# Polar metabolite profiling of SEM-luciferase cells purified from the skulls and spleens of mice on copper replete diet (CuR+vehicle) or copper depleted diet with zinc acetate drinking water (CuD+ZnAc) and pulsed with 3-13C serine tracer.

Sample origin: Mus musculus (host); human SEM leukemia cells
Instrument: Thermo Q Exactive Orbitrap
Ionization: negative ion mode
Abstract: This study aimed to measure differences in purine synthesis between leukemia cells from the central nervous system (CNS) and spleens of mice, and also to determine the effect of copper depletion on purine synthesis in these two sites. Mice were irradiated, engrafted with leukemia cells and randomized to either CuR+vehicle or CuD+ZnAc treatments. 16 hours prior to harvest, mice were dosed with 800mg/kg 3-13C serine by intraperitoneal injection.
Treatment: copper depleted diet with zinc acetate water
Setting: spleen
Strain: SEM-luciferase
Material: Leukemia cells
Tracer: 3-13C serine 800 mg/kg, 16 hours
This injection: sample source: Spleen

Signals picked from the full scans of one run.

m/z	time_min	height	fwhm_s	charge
371.540	11.30	3.0e5	16	-
304.000	11.30	2.4e5	7	-
328.981	11.30	2.0e5	27	-
224.057	11.30	1.9e5	12	-
399.060	11.30	1.7e5	14	-
364.022	11.30	1.7e5	9	-
454.093	11.30	1.6e5	9	-
139.023	11.30	1.6e5	29	-
81.046	11.30	1.5e5	15	-
128.981	11.30	1.4e5	9	-
247.008	11.30	1.3e5	6	-
409.100	11.32	1.2e6	27	-
263.022	11.32	6.2e5	14	-
365.018	11.32	5.9e5	12	-
175.017	11.32	3.9e5	25	-
352.974	11.32	2.5e5	25	-
345.059	11.32	1.7e5	13	-
200.994	11.32	1.4e5	6	-
185.083	11.32	1.3e5	12	-
179.020	11.32	1.2e5	13	-
306.016	11.33	2.3e6	12	-
304.997	11.33	6.2e5	13	-
263.005	11.33	3.7e5	26	-
226.182	11.33	3.7e5	18	-
88.965	11.33	2.9e5	10	-
380.051	11.33	1.8e5	25	-
201.022	11.33	1.8e5	13	-
259.008	11.33	1.7e5	5	-
505.084	11.33	1.6e5	37	-
172.971	11.33	1.6e5	43	-
298.918	11.35	2.7e6	10	-
128.968	11.35	1.9e6	12	1
391.053	11.35	6.6e5	27	-
221.939	11.35	6.1e5	10	-
245.012	11.35	5.0e5	16	-
155.035	11.35	4.8e5	19	-
233.012	11.35	3.0e5	15	-
131.999	11.35	2.7e5	9	-
340.983	11.35	2.7e5	12	-
149.955	11.35	2.1e5	10	-
402.927	11.35	2.1e5	8	-
432.986	11.35	1.8e5	16	-
269.015	11.35	1.7e5	16	-
150.952	11.35	1.5e5	7	-
300.914	11.35	1.5e5	8	-
490.529	11.35	1.5e5	15	-
146.025	11.35	1.2e5	14	-
273.007	11.37	2.2e6	18	1
110.970	11.37	2.2e6	16	-
289.002	11.37	1.6e6	18	1
290.949	11.37	1.1e6	9	-
132.995	11.37	1.1e6	10	-
204.980	11.37	1.0e6	12	-
186.965	11.37	7.1e5	14	-
321.010	11.37	6.4e5	12	-
202.942	11.37	6.1e5	9	-
200.953	11.37	5.9e5	9	-
335.063	11.37	4.8e5	35	-
510.958	11.37	4.5e5	8	-
322.972	11.37	4.4e5	13	-
312.944	11.37	4.4e5	12	-
291.017	11.37	4.2e5	12	-
203.984	11.37	3.6e5	8	-
261.006	11.37	3.2e5	13	-
277.018	11.37	3.1e5	12	-
154.948	11.37	3.1e5	13	-
376.895	11.37	2.0e5	8	-
301.021	11.37	1.7e5	6	-
154.981	11.37	1.6e5	15	-
141.031	11.37	1.4e5	14	-
320.925	11.37	1.3e5	9	-
341.197	11.37	1.1e5	8	-
166.051	11.37	1.0e5	16	-
201.041	11.39	1.5e6	15	-
200.966	11.39	1.4e6	14	-
251.078	11.39	2.3e5	21	-
178.984	11.39	1.7e5	10	-
209.977	11.41	9.4e5	15	-
281.016	11.41	8.7e5	27	1
88.986	11.41	7.4e5	14	-
198.063	11.41	3.1e5	16	-
282.957	11.41	2.1e5	9	-
114.985	11.41	1.8e5	7	-
212.969	11.41	1.7e5	16	-
268.047	11.41	1.5e5	16	-
113.036	11.41	1.5e5	25	-
192.962	11.41	1.3e5	12	-
265.021	11.43	2.6e6	30	-
288.950	11.43	2.5e6	19	-
270.940	11.43	8.9e5	18	-
88.991	11.43	8.7e5	12	-
272.010	11.43	5.6e5	19	-
214.000	11.43	1.9e5	29	-
211.973	11.43	1.9e5	13	-
424.921	11.43	1.6e5	13	-
393.069	11.43	1.4e5	9	-
451.074	11.43	1.3e5	8	-
471.100	11.43	1.2e5	15	-
112.988	11.45	1.3e6	19	-
215.057	11.45	8.8e5	18	-
203.020	11.45	8.4e5	14	-
175.033	11.45	4.6e5	13	-
288.005	11.45	4.1e5	19	-
137.036	11.45	3.2e5	41	-
235.010	11.45	2.5e5	32	-
348.918	11.45	1.7e5	16	-
183.030	11.45	1.5e5	13	-
521.060	11.45	1.5e5	22	-
142.051	11.45	1.4e5	26	-
287.954	11.47	6.9e5	18	-
364.053	11.47	3.2e5	13	-
289.950	11.47	2.6e5	14	-
588.077	11.47	1.6e5	14	-
183.007	11.47	1.2e5	19	-
233.067	11.47	1.1e5	16	-
111.009	11.49	3.2e6	11	-
208.938	11.49	3.6e5	14	-
166.975	11.49	3.5e5	13	-
366.928	11.49	2.7e5	18	-
269.943	11.49	2.6e5	16	-
308.073	11.49	2.5e5	14	-
150.963	11.49	2.3e5	22	-
202.036	11.49	2.1e5	18	-
320.916	11.49	1.2e5	9	-
303.037	11.51	9.7e5	21	-
617.156	11.51	4.5e5	9	-
198.955	11.51	2.3e5	20	-
143.035	11.51	2.2e5	48	-
215.020	11.51	1.8e5	13	-
213.078	11.51	1.5e5	15	-
197.996	11.53	1.0e6	26	-
363.039	11.53	1.5e5	21	-
408.048	11.55	1.1e6	18	-
112.988	11.55	1.1e6	15	-
125.007	11.55	4.5e5	11	-
611.148	11.55	2.2e5	13	-
130.999	11.55	2.0e5	21	-
124.998	11.55	1.8e5	18	-
389.987	11.55	1.7e5	13	-
167.035	11.55	1.3e5	26	-
391.034	11.57	2.4e6	29	1
205.000	11.57	7.4e5	18	-
138.971	11.57	4.4e5	7	-
175.017	11.57	3.9e5	25	-
266.024	11.57	2.8e5	32	-
278.999	11.57	2.4e5	51	-
167.005	11.57	1.8e5	47	-
82.996	11.57	1.5e5	6	-
304.040	11.57	1.4e5	16	-
263.041	11.57	1.4e5	23	-
151.040	11.57	1.1e5	16	-
237.077	11.57	1.1e5	9	-
197.979	11.59	1.3e6	44	-
170.994	11.59	3.6e5	18	-
231.015	11.59	2.8e5	18	-
425.095	11.59	1.8e5	29	-
102.056	11.59	1.3e5	20	-
144.976	11.59	1.2e5	12	-
185.046	11.59	1.0e5	11	-
272.042	11.61	7.6e5	15	-
200.998	11.61	2.3e5	67	-
185.082	11.61	9.6e4	7	-
142.015	11.63	1.2e6	18	-
118.942	11.63	1.0e6	25	-
390.038	11.63	5.8e5	27	-
175.033	11.63	5.2e5	14	-
375.039	11.63	4.5e5	8	-
138.971	11.63	4.2e5	6	-
98.956	11.63	3.9e5	16	-
101.036	11.63	2.6e5	62	-
272.993	11.63	2.4e5	9	-
541.086	11.63	1.8e5	21	-
154.051	11.63	1.5e5	6	-
157.087	11.63	1.5e5	22	-
259.055	11.63	1.3e5	39	-
211.025	11.63	1.2e5	9	-
186.005	11.65	3.1e6	18	1
200.009	11.65	1.6e5	25	-
333.020	11.67	6.4e5	6	-
154.011	11.67	4.0e5	11	-
265.149	11.67	2.1e5	25	-
365.995	11.67	1.8e5	12	-
400.034	11.67	1.7e5	12	-
136.004	11.67	1.5e5	14	-
279.036	11.67	1.0e5	9	-
99.009	11.69	2.1e6	36	-
216.910	11.69	4.5e5	26	-
194.928	11.69	2.5e5	13	-
291.036	11.69	2.0e5	37	-
394.993	11.69	1.9e5	18	-
171.067	11.69	1.7e5	30	-
197.010	11.69	1.6e5	28	-
433.064	11.69	1.6e5	29	-
87.045	11.69	1.5e5	13	-
224.057	11.69	1.5e5	18	-
194.047	11.69	1.4e5	23	-
210.041	11.69	9.6e4	11	-
98.967	11.70	7.1e5	9	-
173.082	11.70	1.8e5	26	-
179.036	11.70	1.7e5	34	-
155.012	11.70	1.7e5	8	-
175.062	11.70	1.4e5	19	-
158.935	11.70	1.2e5	13	-
241.036	11.70	1.1e5	8	-
146.025	11.70	1.0e5	8	-
365.038	11.72	1.2e6	18	1
297.884	11.72	3.9e5	19	-
611.991	11.72	1.8e5	11	-
106.992	11.72	1.5e5	18	-
295.886	11.74	4.8e5	25	-
319.990	11.74	3.7e5	14	-
158.010	11.74	2.7e5	35	-
423.079	11.74	2.0e5	39	-
167.994	11.74	1.8e5	7	-
171.988	11.74	1.6e5	13	-
112.004	11.74	1.4e5	27	-
277.145	11.74	1.4e5	25	-
150.020	11.74	1.4e5	9	-
362.085	11.74	1.1e5	8	-
125.020	11.76	5.0e5	13	-
293.052	11.76	3.7e5	19	-
351.058	11.76	3.0e5	14	-
212.990	11.76	3.0e5	9	-
154.051	11.76	1.8e5	7	-
203.057	11.76	1.8e5	32	-
243.052	11.76	1.6e5	13	-
454.093	11.76	1.5e5	16	-
349.042	11.76	1.1e5	16	-
286.920	11.78	1.5e6	175	-
300.037	11.78	3.3e5	32	-
218.020	11.78	2.4e5	13	-
247.047	11.78	1.5e5	11	-
100.012	11.78	1.2e5	11	-
166.051	11.78	1.2e5	6	-
504.931	11.80	1.9e6	15	1
108.004	11.80	7.4e5	22	-
231.000	11.80	1.8e5	7	-
93.035	11.80	1.4e5	25	-
278.999	11.80	1.3e5	8	-
482.963	11.82	1.9e6	14	1
442.018	11.82	6.3e5	21	-
402.996	11.82	5.3e5	19	-
277.021	11.82	1.9e5	8	-
112.988	11.84	1.1e6	8	-
337.042	11.84	2.9e5	16	-
123.994	11.84	1.9e5	21	-
251.962	11.86	1.4e6	14	-
207.015	11.86	1.3e6	13	-
98.967	11.86	6.8e5	263	-
435.079	11.86	1.7e5	25	-
318.048	11.88	6.0e5	20	-
372.972	11.88	3.5e5	14	-
115.077	11.88	3.1e5	7	-
129.092	11.88	1.8e5	12	-
294.994	11.90	6.0e5	19	-
80.012	11.90	3.3e5	35	-
359.027	11.92	1.9e6	16	1
453.090	11.92	8.2e5	40	-
321.047	11.92	6.4e5	21	-
106.992	11.92	5.1e5	9	-
227.202	11.92	3.7e5	12	-
476.896	11.94	2.6e5	9	-
153.990	11.96	2.4e6	9	-
197.970	11.96	1.6e6	15	-
277.057	11.96	8.5e5	16	-
164.018	11.96	7.0e5	13	-
85.004	11.96	4.2e5	34	-
138.002	11.96	3.7e5	11	-
112.041	11.96	2.2e5	12	-
82.996	11.98	6.4e5	19	-
187.025	11.98	5.1e5	32	-
474.898	11.98	4.7e5	26	-
91.717	11.98	3.9e5	26	-
139.990	11.98	2.8e5	10	-
135.987	12.00	3.2e6	19	-
108.004	12.00	3.0e6	20	-
124.994	12.00	1.8e6	20	-
421.064	12.00	1.4e6	15	-
247.010	12.00	1.2e6	15	-
111.995	12.00	1.0e6	15	-
154.048	12.00	9.1e5	18	-
201.041	12.00	7.3e5	19	-
98.991	12.00	5.6e5	11	-
95.014	12.00	5.0e5	18	-
154.981	12.00	5.0e5	15	-
347.027	12.00	4.8e5	15	-
106.966	12.00	2.4e5	14	-
87.020	12.00	2.2e5	26	-
215.978	12.02	1.6e6	18	-
107.000	12.02	8.6e5	18	-
153.947	12.02	8.3e5	12	-
153.987	12.02	8.1e5	19	-
288.918	12.02	7.9e5	167	-
106.992	12.02	7.5e5	8	-
167.989	12.02	7.3e5	14	-
124.004	12.02	5.1e5	8	-
317.937	12.02	3.9e5	21	-
141.990	12.02	3.9e5	11	-
107.026	12.02	2.5e5	9	-
107.992	12.04	2.5e6	19	-
107.996	12.04	1.0e6	22	-
245.031	12.04	4.4e5	21	-
125.995	12.05	2.9e6	21	-
98.490	12.05	2.4e6	18	-
125.007	12.05	2.4e6	20	-
126.986	12.05	1.3e6	15	-
418.964	12.05	1.1e6	12	-
155.976	12.05	5.4e5	20	-
338.990	12.05	5.3e5	19	-
96.004	12.05	5.1e5	13	-
189.041	12.05	3.2e5	18	-
84.975	12.05	2.4e5	15	-
214.985	12.07	2.5e6	20	-
154.994	12.07	1.2e6	18	-
181.015	12.07	7.8e5	14	-
236.998	12.07	7.2e5	27	-
124.998	12.07	6.4e5	19	-
124.987	12.07	5.6e5	14	-
109.995	12.07	4.9e5	16	-
198.025	12.07	4.8e5	13	-
461.904	12.07	3.9e5	27	-
197.959	12.07	3.8e5	19	-
92.998	12.07	3.0e5	16	-
219.969	12.09	2.5e6	21	-
197.911	12.09	1.8e6	9	-
80.965	12.09	1.7e6	199	-
198.060	12.09	1.0e6	11	-
153.945	12.09	9.9e5	9	-
154.007	12.09	7.5e5	11	-
198.019	12.09	5.6e5	12	-
161.036	12.09	5.0e5	20	-
153.984	12.09	4.9e5	19	-
105.022	12.09	3.2e5	16	-
190.037	12.09	3.0e5	19	-
152.998	12.11	2.4e5	11	-
80.012	12.13	4.4e5	19	-
118.999	12.13	3.1e5	12	-
170.996	12.13	3.0e5	13	-
335.063	12.13	2.8e5	29	-
503.947	12.15	5.4e5	11	-
410.048	12.15	2.8e5	12	-
263.041	12.15	2.7e5	20	-
365.038	12.15	2.6e5	13	-
481.979	12.17	7.2e5	13	-
85.030	12.19	2.7e6	18	-
381.050	12.19	7.3e5	15	-
73.030	12.19	3.9e5	23	-
357.029	12.19	3.6e5	16	-
308.982	12.19	2.9e5	29	-
373.023	12.19	2.3e5	9	-
319.032	12.21	1.3e6	19	-
337.042	12.21	8.2e5	16	-
461.059	12.21	6.7e5	16	1
340.062	12.21	2.7e5	12	-
259.962	12.21	2.4e5	8	-
298.157	12.21	1.5e5	15	-
349.042	12.23	9.8e5	21	-
251.470	12.23	7.8e5	13	-
257.031	12.23	5.1e5	18	-
230.530	12.23	2.8e5	12	-
559.097	12.23	2.5e5	6	-
233.031	12.23	2.1e5	13	-
229.036	12.23	1.6e5	55	-
385.064	12.25	2.6e5	8	-
267.073	12.27	5.8e5	18	-
363.039	12.29	3.5e5	25	-
130.999	12.29	1.9e5	25	-
322.005	12.29	1.1e5	11	-
339.058	12.31	1.5e6	18	-
449.059	12.31	2.9e5	22	-
124.004	12.31	2.1e5	5	-
261.062	12.31	1.5e5	61	-
196.062	12.31	1.1e5	34	-
285.026	12.31	9.6e4	11	-
99.009	12.33	1.7e6	15	1
112.988	12.33	9.0e5	29	-
192.024	12.33	3.4e5	25	-
251.962	12.33	1.7e5	12	-
130.051	12.33	1.5e5	79	-
301.021	12.33	1.4e5	7	-
476.896	12.33	1.4e5	12	-
402.012	12.33	1.1e5	13	-
229.977	12.35	1.6e6	91	-
259.046	12.35	7.4e5	44	-
380.987	12.35	1.7e5	75	-
276.988	12.35	1.7e5	82	-
159.067	12.35	1.4e5	52	-
235.985	12.35	1.2e5	14	-
183.030	12.37	1.6e5	13	-
195.030	12.37	1.3e5	12	-
102.028	12.37	1.2e5	26	-
219.052	12.39	3.1e5	18	-
431.048	12.39	2.2e5	14	-
315.037	12.39	2.0e5	22	-
382.966	12.39	1.8e5	26	-
184.026	12.39	1.1e5	32	-
193.015	12.39	1.1e5	40	-
210.042	12.39	8.9e4	9	-
121.041	12.39	8.8e4	28	-
293.140	12.39	8.7e4	9	-
